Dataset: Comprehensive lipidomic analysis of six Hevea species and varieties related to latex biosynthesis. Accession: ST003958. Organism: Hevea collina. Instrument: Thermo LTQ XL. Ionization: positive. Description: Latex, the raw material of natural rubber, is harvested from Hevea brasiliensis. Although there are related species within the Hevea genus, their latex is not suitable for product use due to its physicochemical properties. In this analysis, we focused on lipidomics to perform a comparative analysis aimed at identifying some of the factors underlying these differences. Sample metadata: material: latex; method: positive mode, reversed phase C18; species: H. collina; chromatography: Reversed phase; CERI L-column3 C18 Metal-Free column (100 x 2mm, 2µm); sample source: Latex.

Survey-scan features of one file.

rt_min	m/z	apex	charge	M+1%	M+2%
23.02	327.3	4.0e3	-	-	-
23.02	331.2	4.0e3	-	-	-
23.02	445.1	3.4e3	-	-	-
23.02	908.3	3.3e3	-	-	-
23.02	836.3	3.3e3	-	-	-
23.09	927.8	8.2e3	-	-	-
23.09	429.1	7.6e3	-	-	-
23.09	401.1	5.0e3	-	-	-
23.16	209.1	4.5e3	-	-	-
23.16	789.2	4.4e3	-	-	-
23.23	698.7	8.8e3	-	-	-
23.23	503.1	4.1e3	-	-	-
23.34	223.1	8.0e3	-	-	-
23.74	341.1	6.5e3	-	-	-
23.74	519.2	4.3e3	-	-	-
23.87	961.7	1.0e4	1	87	-
23.87	884.3	9.8e3	-	-	-
23.87	790.3	5.8e3	-	-	-
23.87	1005.3	4.2e3	-	-	-
23.87	836.3	3.4e3	-	-	-
23.87	687.2	3.3e3	-	-	-
23.94	930.8	8.3e3	-	-	-
23.94	519.2	5.5e3	-	-	-
23.94	767.3	3.5e3	-	-	-
24.01	782.7	6.6e3	-	-	-
24.01	281.1	5.5e3	-	-	-
24.01	829.2	4.9e3	-	-	-
24.01	209.1	4.4e3	-	-	-
24.07	921.7	9.5e3	-	-	-
24.07	223.1	6.6e3	-	-	-
24.07	503.1	5.2e3	-	-	-
24.07	355.3	3.2e3	-	-	-
24.14	747.6	1.0e4	-	-	-
24.14	1080.3	4.3e3	-	-	-
24.21	532.4	4.2e3	-	-	-
24.21	975.3	3.7e3	-	-	-
24.21	639.2	3.6e3	-	-	-
24.28	1004.3	9.5e3	-	-	-
24.28	716.2	8.5e3	-	-	-
24.28	851.7	6.6e3	-	-	-
24.28	789.2	5.4e3	-	-	-
24.28	737.2	4.8e3	-	-	-
24.28	327.3	3.6e3	-	-	-
24.41	745.3	7.3e3	-	-	-
24.54	359.0	6.8e3	-	-	-
24.60	1012.7	9.2e3	-	-	-
24.60	331.2	6.6e3	-	-	-
24.74	299.1	9.8e3	-	-	-
24.81	595.2	9.8e3	-	-	-
24.81	883.7	6.0e3	-	-	-
24.87	990.7	8.8e3	-	-	-
24.87	1079.3	7.3e3	-	-	-
24.87	813.2	6.9e3	-	-	-
24.87	327.2	4.8e3	-	-	-
24.94	641.5	1.0e4	-	-	-
24.94	683.6	8.6e3	-	-	-
24.94	519.2	4.7e3	-	-	-
25.01	1258.6	9.3e3	-	-	-
25.01	810.7	7.2e3	-	-	-
25.01	728.7	6.0e3	-	-	-
25.01	503.1	4.4e3	-	-	-
25.08	790.5	5.4e3	-	-	-
25.08	445.1	4.8e3	-	-	-
26.88	223.1	7.9e3	-	-	-
26.94	625.6	9.3e3	-	-	-
27.33	523.4	9.4e3	-	-	-
27.33	702.6	8.6e3	-	-	-
27.46	921.7	8.1e3	-	-	-
27.46	647.5	6.9e3	-	-	-
27.53	659.6	9.5e3	-	-	-
27.53	537.5	6.3e3	-	-	-
27.60	954.8	8.8e3	-	-	-
27.73	249.1	8.3e3	-	-	-
27.73	331.2	6.8e3	-	-	-
27.73	532.4	5.2e3	-	-	-
27.79	1006.9	8.6e3	-	-	-
27.79	840.8	8.5e3	-	-	-
27.79	445.1	6.7e3	-	-	-
27.79	487.2	6.0e3	-	-	-
27.86	341.1	1.0e4	-	-	-
27.86	1005.3	9.4e3	-	-	-
27.86	975.3	9.0e3	-	-	-
27.86	907.8	8.4e3	-	-	-
27.86	865.8	6.2e3	-	-	-
27.93	929.8	1.0e4	-	-	-
27.93	702.6	6.7e3	-	-	-
28.00	1070.7	9.2e3	-	-	-
28.00	1053.7	8.6e3	-	-	-
28.00	431.3	8.1e3	-	-	-
28.00	349.2	6.8e3	-	-	-
28.00	565.5	5.3e3	-	-	-
28.13	1008.9	8.1e3	-	-	-
28.13	596.2	5.1e3	-	-	-
28.20	579.5	9.9e3	-	-	-
28.20	892.8	7.3e3	-	-	-
28.20	503.1	7.1e3	-	-	-
28.26	1068.9	7.9e3	-	-	-
28.33	1023.9	9.8e3	1	101	-
28.33	355.2	6.3e3	-	-	-
28.33	866.8	6.2e3	-	-	-
28.40	209.1	5.7e3	-	-	-
28.40	597.3	5.2e3	-	-	-
28.46	1257.1	9.6e3	-	-	-
28.46	327.3	5.6e3	-	-	-
28.53	1002.9	6.9e3	-	-	-
28.60	698.2	9.2e3	-	-	-
28.60	960.9	6.1e3	-	-	-
28.60	699.6	5.1e3	-	-	-
28.60	498.2	4.9e3	-	-	-
28.67	295.1	6.0e3	-	-	-
28.67	297.1	4.3e3	-	-	-
28.67	894.8	4.3e3	-	-	-
28.73	1260.4	1.0e4	-	-	-
28.73	281.1	9.4e3	-	-	-
28.73	223.1	9.4e3	-	-	-
28.80	685.6	1.0e4	-	-	-
28.80	1095.3	6.5e3	-	-	-
28.80	982.8	4.0e3	-	-	-
28.87	1092.0	1.0e4	-	-	-
28.87	935.9	9.0e3	-	-	-
28.87	1030.9	7.9e3	-	-	-
28.87	221.1	6.4e3	-	-	-
28.87	401.1	6.3e3	-	-	-
28.94	1274.4	7.3e3	-	-	-
28.94	746.3	5.6e3	-	-	-
29.00	1311.4	1.0e4	-	-	-
29.00	369.1	6.7e3	-	-	-
29.00	763.4	5.7e3	-	-	-
29.00	427.1	3.9e3	-	-	-
29.07	789.2	8.2e3	1	63	-
29.07	299.1	6.3e3	-	-	-
29.13	1584.4	8.0e3	-	-	-
29.13	1285.4	6.3e3	-	-	-
29.20	1081.3	5.5e3	-	-	-
29.27	1359.9	9.7e3	-	-	-
29.27	976.3	7.5e3	-	-	-
29.34	950.9	7.0e3	-	-	-
29.34	1031.5	5.4e3	-	-	-
29.34	993.4	5.2e3	-	-	-
29.34	431.3	5.1e3	-	-	-
29.34	596.2	5.0e3	-	-	-
29.40	1005.3	1.0e4	-	-	-
29.40	359.0	7.0e3	-	-	-
29.40	209.1	5.9e3	-	-	-
29.40	925.3	3.5e3	-	-	-
29.47	964.9	8.2e3	-	-	-
29.47	687.2	7.3e3	-	-	-
29.47	790.4	5.1e3	-	-	-
29.54	341.1	1.0e4	-	-	-
29.54	281.1	7.4e3	-	-	-
29.54	503.1	5.4e3	-	-	-
29.60	1575.4	8.2e3	-	-	-
29.60	885.3	6.8e3	-	-	-
29.67	498.2	4.7e3	-	-	-
29.67	327.2	4.5e3	-	-	-
29.74	371.1	1.0e4	-	-	-
29.74	1573.4	7.8e3	-	-	-
29.80	331.2	1.0e4	-	-	-
29.80	992.9	3.7e3	-	-	-
29.87	219.2	6.5e3	-	-	-
29.87	1012.5	6.2e3	-	-	-
29.87	519.1	5.6e3	-	-	-
29.87	297.1	4.8e3	-	-	-
29.94	1247.1	8.0e3	-	-	-
30.00	928.2	9.5e3	-	-	-
30.00	1505.4	3.6e3	-	-	-
30.07	299.1	6.8e3	-	-	-
30.07	487.3	5.5e3	-	-	-
30.21	1260.6	5.0e3	-	-	-
30.21	327.2	3.7e3	-	-	-
30.27	1096.3	3.9e3	-	-	-
30.34	281.1	5.1e3	-	-	-
30.34	219.2	4.8e3	-	-	-
30.41	639.1	4.6e3	-	-	-
30.41	1025.3	4.6e3	-	-	-
30.41	597.3	4.0e3	-	-	-
30.41	929.3	2.7e3	-	-	-
30.48	716.2	9.6e3	-	-	-
30.48	355.1	8.9e3	-	-	-
30.48	498.2	4.0e3	-	-	-
30.48	794.2	3.4e3	-	-	-
30.48	665.3	2.2e3	-	-	-
30.61	415.1	3.9e3	-	-	-
30.68	209.1	7.4e3	-	-	-
30.68	249.1	6.2e3	-	-	-
30.68	639.2	5.6e3	-	-	-
30.68	867.3	3.3e3	-	-	-
30.81	429.1	6.4e3	-	-	-
30.88	705.6	6.8e3	1	40	-
30.88	814.2	3.2e3	-	-	-
30.88	708.5	2.6e3	-	-	-
30.98	767.3	5.1e3	-	-	-
30.98	1002.7	4.2e3	-	-	-
30.98	219.1	3.9e3	-	-	-
30.98	986.7	2.9e3	-	-	-
30.98	1038.5	2.5e3	-	-	-
31.01	359.8	4.7e3	-	-	-
31.01	423.8	4.1e3	-	-	-
31.04	359.0	5.2e3	-	-	-
31.04	1001.7	3.7e3	-	-	-
31.15	429.1	6.0e3	-	-	-
31.15	291.3	4.1e3	-	-	-
31.21	330.8	6.8e3	-	-	-
31.22	359.0	4.6e3	-	-	-
31.25	519.2	7.3e3	-	-	-
31.25	1002.7	4.9e3	-	-	-
31.28	227.0	4.5e3	-	-	-
31.29	225.0	2.5e3	-	-	-
31.36	402.8	6.3e3	-	-	-
31.36	344.9	4.4e3	-	-	-
31.54	299.1	6.2e3	-	-	-
31.57	281.1	3.7e3	-	-	-
31.65	415.1	3.1e3	-	-	-
31.74	429.1	4.8e3	-	-	-
31.75	223.0	2.5e3	-	-	-
31.78	519.2	3.9e3	-	-	-
31.78	221.1	3.4e3	-	-	-
31.79	219.2	2.8e3	-	-	-
31.92	227.0	2.4e3	-	-	-
31.95	341.1	4.6e3	-	-	-
31.96	281.1	3.6e3	-	-	-
31.98	359.0	4.2e3	-	-	-
32.00	1181.2	2.0e3	-	-	-
32.03	1146.6	2.6e3	-	-	-
32.07	341.1	5.0e3	-	-	-
32.07	359.0	3.7e3	-	-	-
32.12	221.1	3.1e3	-	-	-
32.14	341.1	5.8e3	-	-	-
32.14	415.1	2.7e3	-	-	-
32.23	221.1	2.9e3	-	-	-
32.24	503.1	2.6e3	-	-	-
32.25	341.1	5.2e3	-	-	-
32.26	288.9	2.5e3	-	-	-
32.26	219.2	2.5e3	-	-	-
32.38	223.1	2.4e3	-	-	-
32.39	299.1	5.2e3	-	-	-
32.40	415.0	5.9e3	-	-	-
32.43	219.2	2.9e3	-	-	-
32.44	1146.6	2.8e3	-	-	-
32.47	221.0	3.0e3	-	-	-
32.52	225.0	2.6e3	-	-	-
32.55	359.0	4.8e3	-	-	-
32.58	355.1	7.1e3	-	-	-
32.58	282.9	1.7e3	-	-	-
32.68	429.1	5.0e3	-	-	-
32.72	219.2	3.1e3	-	-	-
32.73	341.1	4.4e3	-	-	-
32.74	404.8	9.1e3	-	-	-
32.75	408.8	9.7e3	-	-	-
32.76	341.1	4.3e3	-	-	-
32.79	401.1	2.7e3	-	-	-
32.82	350.9	2.9e3	-	-	-
32.83	221.1	4.1e3	-	-	-
32.83	282.9	4.0e3	-	-	-
32.83	503.1	3.9e3	-	-	-
32.84	341.1	4.3e3	-	-	-
32.86	281.1	2.1e3	-	-	-
32.87	221.0	3.2e3	-	-	-
32.89	1163.6	2.3e3	-	-	-
32.95	355.1	8.7e3	-	-	-
33.00	401.1	2.9e3	-	-	-
33.00	1146.6	2.6e3	-	-	-
33.01	221.1	3.8e3	-	-	-
33.07	219.2	2.3e3	-	-	-
33.11	209.1	2.0e3	-	-	-
33.12	282.9	3.8e3	-	-	-
33.15	359.0	4.0e3	-	-	-
33.15	282.9	2.6e3	-	-	-
33.17	255.9	3.9e3	-	-	-
33.17	223.1	2.5e3	-	-	-
33.23	225.0	3.1e3	-	-	-
33.25	350.9	3.3e3	-	-	-
33.31	341.1	5.5e3	-	-	-
33.34	221.1	4.0e3	-	-	-
33.34	341.1	3.0e3	-	-	-
33.36	1146.6	2.3e3	-	-	-
33.38	255.9	3.4e3	-	-	-
33.39	282.9	3.1e3	-	-	-
33.40	341.1	3.9e3	-	-	-
33.45	415.1	2.1e3	-	-	-
33.46	203.1	1.8e3	-	-	-
33.46	350.9	1.7e3	-	-	-
33.48	281.1	4.6e3	-	-	-
33.51	1129.9	5.5e3	-	-	-
33.51	223.1	2.4e3	-	-	-
33.57	341.1	4.1e3	-	-	-
33.58	299.1	5.7e3	-	-	-
33.62	281.1	2.3e3	-	-	-
33.64	1146.6	2.5e3	-	-	-
33.64	209.1	1.7e3	-	-	-
33.68	341.1	4.6e3	-	-	-
33.71	255.9	3.6e3	-	-	-
33.72	221.1	3.6e3	-	-	-
33.73	503.1	3.5e3	-	-	-
33.76	429.1	4.0e3	-	-	-
33.79	219.2	2.5e3	-	-	-
33.83	341.1	4.6e3	-	-	-
33.88	429.1	3.2e3	-	-	-
33.90	1163.6	1.8e3	-	-	-
33.91	282.9	2.7e3	-	-	-
34.02	429.1	3.5e3	-	-	-
34.04	359.0	4.2e3	-	-	-
34.14	221.1	4.1e3	-	-	-
34.16	219.2	2.6e3	-	-	-
34.17	299.1	5.9e3	-	-	-
34.18	341.1	4.7e3	-	-	-
34.36	255.9	2.2e3	-	-	-
34.38	341.1	4.6e3	-	-	-
34.38	282.9	2.0e3	-	-	-
34.44	223.1	3.2e3	-	-	-
34.51	281.1	3.9e3	-	-	-
34.52	341.1	3.3e3	-	-	-
34.59	221.1	4.4e3	-	-	-
34.61	503.1	3.0e3	-	-	-
34.68	223.0	2.0e3	-	-	-
34.73	1129.9	5.6e3	-	-	-
34.73	416.0	1.8e3	-	-	-
34.74	341.1	3.4e3	-	-	-
34.76	503.1	3.0e3	-	-	-
34.82	1163.7	2.2e3	-	-	-
34.85	1146.6	2.3e3	-	-	-
34.86	359.0	3.8e3	-	-	-
34.89	341.1	5.1e3	-	-	-
